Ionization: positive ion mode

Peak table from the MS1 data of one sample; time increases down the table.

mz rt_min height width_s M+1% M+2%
518.468 17.19 2.0e1 4 - -
707.736 17.19 1.1e1 4 - -
607.596 17.20 4.7e1 4 - -
656.604 17.20 3.4e1 9 - -
498.502 17.20 2.5e1 2 - -
385.292 17.20 1.8e1 6 - -
102.091 17.20 1.5e1 8 - -
754.747 17.20 1.1e1 6 - -
672.648 17.21 4.5e1 4 - -
859.609 17.21 4.4e1 6 - -
422.345 17.21 3.7e1 7 - -
612.640 17.21 3.1e1 3 - -
598.529 17.21 2.7e1 6 - -
748.753 17.21 1.8e1 4 - -
585.617 17.21 1.5e1 6 - -
639.654 17.22 2.6e1 10 - -
537.909 17.22 2.5e1 11 - -
770.819 17.22 2.2e1 4 - -
626.650 17.22 2.1e1 5 - -
393.296 17.22 1.8e1 4 - -
576.921 17.22 1.7e1 7 - -
652.673 17.23 4.5e1 9 - -
611.626 17.23 4.4e1 3 - -
670.610 17.23 2.8e1 8 - -
186.151 17.23 2.3e1 10 - -
365.892 17.23 1.8e1 8 - -
513.530 17.23 1.3e1 4 - -
579.567 17.23 5.0e1 23 - -
420.324 17.23 4.9e1 3 - -
678.682 17.23 4.7e1 4 - -
588.550 17.23 4.7e1 27 - -
469.925 17.23 4.6e1 12 - -
355.283 17.23 4.5e1 10 - -
633.621 17.23 2.8e1 3 - -
706.733 17.23 2.7e1 4 - -
609.613 17.24 4.7e1 7 - -
617.585 17.24 3.2e1 9 - -
586.530 17.24 3.0e1 6 - -
702.861 17.24 2.4e1 5 - -
716.702 17.24 2.2e1 2 - -
547.498 17.24 1.9e1 8 - -
558.492 17.24 1.8e1 5 - -
717.716 17.24 1.7e1 5 - -
500.520 17.24 1.3e1 4 - -
170.097 17.24 1.2e1 12 - -
496.483 17.25 3.1e1 10 - -
525.520 17.25 2.2e1 6 - -
521.474 17.25 2.0e1 3 - -
644.614 17.26 5.1e1 11 - -
690.680 17.26 4.2e1 9 70 -
686.655 17.26 4.0e1 20 - -
680.702 17.26 3.6e1 6 - -
619.598 17.27 3.6e1 15 - -
534.497 17.27 3.3e1 7 - -
684.650 17.27 3.3e1 4 - -
734.776 17.27 3.0e1 7 - -
559.490 17.27 2.1e1 4 - -
701.406 17.27 2.0e1 5 - -
469.932 17.28 4.1e1 8 - -
560.516 17.28 3.8e1 30 - -
765.549 17.28 3.7e1 7 - -
498.906 17.28 3.3e1 9 - -
531.383 17.28 3.2e1 4 - -
494.467 17.28 2.5e1 14 - -
558.501 17.28 2.0e1 4 - -
689.662 17.28 2.0e1 4 - -
521.487 17.28 1.9e1 9 - -
509.488 17.28 1.5e1 4 - -
581.589 17.28 3.2e1 5 - -
664.459 17.28 3.1e1 9 - -
523.503 17.28 2.3e1 5 - -
712.677 17.28 2.1e1 8 - -
515.370 17.28 1.5e1 5 - -
700.660 17.29 3.1e1 3 - -
549.509 17.29 2.8e1 6 - -
217.108 17.29 2.5e1 10 - -
510.501 17.29 2.5e1 3 - -
525.528 17.29 2.4e1 6 - -
102.088 17.29 2.4e1 7 - -
673.873 17.29 2.4e1 3 - -
746.730 17.29 2.2e1 6 - -
112.089 17.29 2.1e1 15 - -
545.481 17.29 1.8e1 5 - -
478.428 17.29 1.6e1 5 - -
413.267 17.30 4.7e1 5 - -
588.544 17.30 4.2e1 4 - -
547.511 17.30 3.4e1 4 - -
603.572 17.30 3.0e1 7 - -
427.302 17.30 2.1e1 4 - -
576.928 17.30 1.6e1 4 - -
581.579 17.31 4.6e1 4 - -
537.522 17.31 2.8e1 5 - -
503.433 17.31 1.8e1 4 - -
707.724 17.31 1.5e1 3 - -
729.719 17.31 1.1e1 6 - -
567.561 17.32 3.8e1 9 - -
569.591 17.32 2.8e1 12 - -
734.786 17.32 2.7e1 4 - -
551.526 17.33 4.1e1 5 - -
555.574 17.33 2.2e1 9 - -
506.470 17.33 1.9e1 9 - -
484.489 17.33 1.8e1 6 - -
809.869 17.33 1.6e1 4 - -
576.424 17.33 1.4e1 4 - -
136.026 17.33 1.1e1 4 - -
537.918 17.34 2.9e1 10 - -
626.645 17.34 2.6e1 6 - -
528.552 17.34 1.7e1 5 - -
526.533 17.34 4.4e1 17 - -
635.632 17.34 3.9e1 3 - -
677.679 17.34 3.2e1 13 - -
498.501 17.34 2.6e1 3 - -
615.561 17.34 2.5e1 13 - -
586.519 17.34 2.4e1 4 - -
597.624 17.34 2.3e1 5 - -
696.618 17.34 1.9e1 5 - -
508.937 17.34 1.8e1 4 - -
597.508 17.34 1.6e1 4 - -
774.804 17.34 1.1e1 2 - -
658.626 17.35 4.9e1 13 - -
229.142 17.35 4.2e1 25 - -
672.641 17.35 3.8e1 7 58 -
628.582 17.35 3.6e1 4 - -
498.905 17.35 3.4e1 5 - -
401.941 17.35 3.2e1 6 - -
584.605 17.35 2.7e1 8 - -
523.505 17.35 2.6e1 3 - -
575.422 17.35 2.6e1 8 - -
197.973 17.35 1.7e1 5 - -
678.687 17.36 4.8e1 12 - -
565.556 17.36 3.4e1 6 - -
563.536 17.36 2.8e1 4 - -
689.678 17.36 2.8e1 3 - -
146.985 17.36 2.6e1 11 - -
616.480 17.36 2.4e1 4 - -
673.886 17.36 2.2e1 5 - -
938.794 17.36 1.9e1 3 - -
508.478 17.37 2.9e1 6 - -
708.747 17.37 2.2e1 4 - -
666.831 17.37 2.0e1 5 - -
773.800 17.37 1.7e1 6 - -
682.611 17.37 1.6e1 3 - -
625.651 17.38 3.1e1 10 - -
628.564 17.38 3.0e1 3 - -
514.543 17.38 2.3e1 8 - -
705.709 17.38 2.1e1 5 - -
545.476 17.38 1.6e1 4 - -
362.927 17.39 4.7e1 8 - -
609.612 17.39 4.4e1 4 - -
522.500 17.39 3.7e1 10 - -
597.614 17.39 3.4e1 5 - -
718.726 17.39 2.9e1 7 - -
730.725 17.39 2.9e1 16 - -
634.881 17.39 2.7e1 7 - -
558.502 17.39 2.6e1 7 - -
537.908 17.39 2.6e1 7 - -
598.528 17.39 2.4e1 3 - -
422.355 17.39 2.1e1 4 - -
710.676 17.39 1.7e1 4 - -
504.448 17.39 1.5e1 10 - -
464.403 17.39 1.4e1 7 - -
534.497 17.39 4.4e1 17 - -
668.624 17.39 2.3e1 7 - -
809.855 17.39 2.2e1 4 - -
685.660 17.39 1.6e1 4 - -
746.753 17.39 1.5e1 7 - -
563.531 17.40 3.9e1 12 - -
413.265 17.40 3.8e1 3 - -
700.685 17.40 3.4e1 5 - -
591.571 17.40 3.2e1 5 - -
531.379 17.40 2.8e1 5 - -
657.615 17.40 1.3e1 5 - -
581.580 17.41 4.5e1 5 - -
401.935 17.41 3.8e1 8 - -
566.882 17.41 2.9e1 3 - -
583.594 17.41 2.7e1 7 - -
527.537 17.41 1.5e1 6 - -
519.467 17.41 1.3e1 4 - -
756.733 17.41 1.1e1 4 - -
588.543 17.42 4.6e1 10 - -
702.682 17.42 3.8e1 7 - -
600.541 17.42 3.7e1 25 - -
704.704 17.42 3.6e1 13 - -
539.530 17.42 3.3e1 9 - -
699.221 17.42 3.2e1 3 - -
573.508 17.42 2.7e1 8 - -
555.579 17.42 2.1e1 5 - -
629.561 17.42 1.9e1 4 - -
684.206 17.43 4.2e1 7 - -
698.219 17.43 4.1e1 4 - -
546.491 17.43 3.2e1 5 - -
587.533 17.43 3.1e1 3 - -
689.172 17.43 2.5e1 4 - -
304.300 17.43 1.8e1 9 - -
690.690 17.44 5.0e1 10 - -
595.603 17.44 4.4e1 8 - -
680.698 17.44 3.7e1 11 - -
455.311 17.44 3.4e1 15 - -
663.656 17.44 3.2e1 7 - -
659.624 17.44 2.6e1 7 - -
686.208 17.44 2.5e1 4 - -
547.496 17.44 2.4e1 9 - -
528.544 17.44 2.4e1 4 - -
741.882 17.44 2.2e1 3 - -
197.975 17.44 2.1e1 3 - -
720.738 17.44 2.1e1 7 - -
690.172 17.44 1.9e1 4 - -
838.846 17.44 1.6e1 5 - -
507.472 17.44 1.2e1 4 - -
780.883 17.44 1.0e1 3 - -
510.501 17.45 3.3e1 13 - -
651.660 17.45 3.1e1 3 - -
628.575 17.45 3.2e1 3 - -
625.635 17.45 3.0e1 4 - -
614.558 17.45 3.0e1 6 - -
583.604 17.45 2.5e1 10 - -
717.685 17.45 2.4e1 6 - -
627.580 17.45 2.3e1 3 - -
486.515 17.45 1.3e1 4 - -
848.873 17.45 1.2e1 3 - -
607.597 17.46 4.6e1 13 - -
652.656 17.46 4.4e1 4 - -
666.678 17.46 4.0e1 5 59 -
637.662 17.46 3.4e1 4 - -
518.465 17.46 2.3e1 5 - -
669.654 17.46 1.8e1 5 - -
524.512 17.47 4.8e1 5 - -
413.272 17.47 4.3e1 14 - -
663.670 17.47 3.4e1 11 - -
551.536 17.47 2.9e1 5 - -
539.539 17.47 2.9e1 6 - -
170.099 17.47 1.2e1 6 - -
688.670 17.48 4.3e1 31 - -
575.532 17.48 3.6e1 5 - -
670.620 17.48 3.0e1 4 - -
704.716 17.48 2.8e1 4 - -
712.674 17.48 2.2e1 11 - -
699.643 17.48 1.4e1 4 - -
495.464 17.48 1.1e1 5 - -
522.496 17.49 4.2e1 10 - -
549.512 17.49 2.8e1 9 - -
601.550 17.49 2.6e1 4 - -
702.869 17.49 2.5e1 3 - -
556.575 17.49 2.3e1 7 - -
217.109 17.49 2.1e1 4 - -
427.301 17.49 1.7e1 4 - -
173.083 17.49 1.4e1 6 - -
747.748 17.49 1.2e1 5 - -
579.556 17.50 3.8e1 5 - -
633.604 17.50 3.8e1 6 - -
698.653 17.50 2.6e1 14 - -
684.625 17.50 2.3e1 4 - -
679.690 17.50 2.3e1 3 - -
526.534 17.50 4.5e1 12 - -
524.523 17.50 3.9e1 2 - -
498.904 17.50 2.9e1 3 - -
689.673 17.50 2.6e1 4 - -
514.530 17.50 2.0e1 6 - -
535.491 17.50 1.9e1 3 - -
686.205 17.50 1.6e1 4 - -
676.679 17.51 4.7e1 6 - -
635.621 17.51 3.6e1 5 - -
647.633 17.51 3.6e1 8 - -
215.132 17.51 3.1e1 5 - -
645.621 17.51 2.3e1 10 - -
544.482 17.51 2.0e1 16 - -
102.091 17.51 1.8e1 10 - -
719.726 17.51 1.6e1 10 - -
339.343 17.51 1.4e1 5 - -
543.467 17.51 1.2e1 4 - -
550.530 17.52 5.2e1 6 - -
588.553 17.52 5.0e1 9 - -
565.549 17.52 4.4e1 9 - -
823.545 17.52 3.5e1 9 - -
546.505 17.52 3.2e1 6 - -
555.562 17.52 2.5e1 4 - -
259.150 17.52 1.8e1 3 - -
540.546 17.53 4.8e1 29 - -
577.542 17.53 3.7e1 11 - -
605.578 17.53 3.7e1 8 - -
656.598 17.53 3.6e1 3 - -
520.486 17.53 2.9e1 19 - -
626.650 17.53 2.8e1 6 - -
542.557 17.53 2.1e1 5 - -
495.479 17.53 1.2e1 5 - -
671.639 17.54 2.3e1 5 - -
217.106 17.54 2.2e1 12 - -
701.675 17.54 2.1e1 5 - -
548.512 17.55 5.2e1 6 - -
630.595 17.55 5.0e1 15 - -
621.615 17.55 4.8e1 9 - -
602.561 17.55 4.1e1 9 - -
182.190 17.55 3.4e1 13 - -
611.631 17.55 3.3e1 14 - -
561.511 17.55 2.8e1 4 - -
653.666 17.55 2.7e1 6 - -
527.539 17.55 2.6e1 6 - -
569.582 17.55 2.6e1 6 - -
532.478 17.55 2.0e1 5 - -
592.808 17.55 1.3e1 7 - -
906.834 17.55 1.1e1 7 - -
676.670 17.56 5.0e1 5 - -
672.642 17.56 4.1e1 13 - -
690.682 17.56 3.8e1 9 - -
304.974 17.56 3.4e1 10 - -
229.143 17.56 3.4e1 5 - -
679.708 17.56 2.5e1 4 - -
654.699 17.56 2.2e1 5 - -
528.544 17.56 2.0e1 7 - -
629.567 17.56 2.0e1 5 - -
535.504 17.56 2.0e1 8 - -
484.489 17.56 1.9e1 6 - -
482.468 17.56 1.8e1 4 - -
257.135 17.56 1.6e1 10 - -
574.534 17.56 4.2e1 10 - -
628.583 17.56 4.1e1 3 - -
619.603 17.56 3.9e1 10 - -
112.091 17.56 3.7e1 5 - -
551.528 17.56 3.3e1 5 - -
585.501 17.56 2.5e1 9 - -
532.497 17.56 2.1e1 8 - -
541.562 17.56 1.9e1 5 - -
182.194 17.57 4.3e1 4 - -
637.639 17.57 4.0e1 4 - -
591.558 17.57 3.4e1 8 - -
443.325 17.57 2.6e1 7 - -
670.624 17.57 2.6e1 8 - -
419.321 17.57 2.6e1 2 - -
525.523 17.57 2.4e1 5 - -
666.685 17.58 3.9e1 4 - -
809.874 17.58 2.5e1 3 - -
583.600 17.58 2.4e1 8 - -
496.485 17.58 2.4e1 5 - -
714.695 17.58 2.2e1 5 - -
631.604 17.58 2.2e1 3 - -
726.693 17.58 2.0e1 4 - -
124.085 17.58 1.5e1 4 - -
506.464 17.58 1.5e1 4 - -
642.611 17.59 2.9e1 5 - -
575.526 17.59 2.9e1 11 - -
512.515 17.59 2.8e1 6 - -
355.279 17.59 2.1e1 4 - -
102.128 17.60 4.1e1 6 - -
663.650 17.60 3.3e1 6 - -
661.646 17.60 2.5e1 4 - -
656.618 17.60 2.5e1 4 - -
633.623 17.60 2.5e1 5 - -
471.321 17.60 2.0e1 4 - -
691.698 17.60 2.0e1 5 - -
359.242 17.60 1.6e1 5 - -
105.956 17.61 4.8e1 4 - -
562.535 17.61 3.4e1 4 - -
551.537 17.61 3.2e1 5 - -
704.698 17.61 2.9e1 3 - -
584.622 17.61 2.0e1 5 - -
440.953 17.61 1.5e1 4 - -
186.151 17.61 3.0e1 6 - -
603.572 17.61 2.7e1 5 - -
706.725 17.61 2.3e1 5 - -
702.685 17.62 3.1e1 6 - -
665.676 17.62 2.9e1 14 - -
518.467 17.62 1.4e1 5 - -
505.441 17.62 1.1e1 4 - -
215.127 17.63 3.7e1 12 - -
326.878 17.63 3.2e1 10 - -
705.824 17.63 2.6e1 10 - -
597.621 17.63 2.5e1 9 - -
546.495 17.63 2.4e1 6 - -
442.294 17.63 1.8e1 7 - -
599.521 17.63 1.7e1 3 - -
635.875 17.63 1.6e1 3 - -
1159.747 17.63 1.2e1 3 - -
401.941 17.64 4.5e1 9 - -
651.661 17.64 2.9e1 3 - -
567.567 17.64 2.8e1 3 - -
508.937 17.64 1.5e1 4 - -
524.513 17.65 3.8e1 12 - -
530.842 17.65 3.2e1 11 - -
1222.755 17.65 3.1e1 8 - -
431.924 17.65 3.0e1 4 - -
1045.756 17.65 2.2e1 5 - -
1482.652 17.65 2.2e1 5 - -
570.609 17.65 2.0e1 6 - -
598.827 17.65 1.7e1 5 - -
660.634 17.66 4.7e1 4 - -
469.101 17.66 4.3e1 3 - -
1278.692 17.66 2.9e1 6 - -
447.901 17.66 2.6e1 7 - -
773.800 17.66 2.4e1 4 - -
549.522 17.66 2.2e1 3 - -
750.770 17.66 1.8e1 6 - -
939.774 17.66 1.5e1 6 - -
877.853 17.67 5.0e1 10 - -
1210.720 17.67 3.5e1 11 - -
602.569 17.67 3.3e1 5 - -
560.523 17.67 3.1e1 5 - -
855.839 17.67 1.5e1 5 - -
638.648 17.67 5.1e1 4 - -
1074.747 17.67 4.9e1 5 - -
1081.807 17.67 4.7e1 9 - -
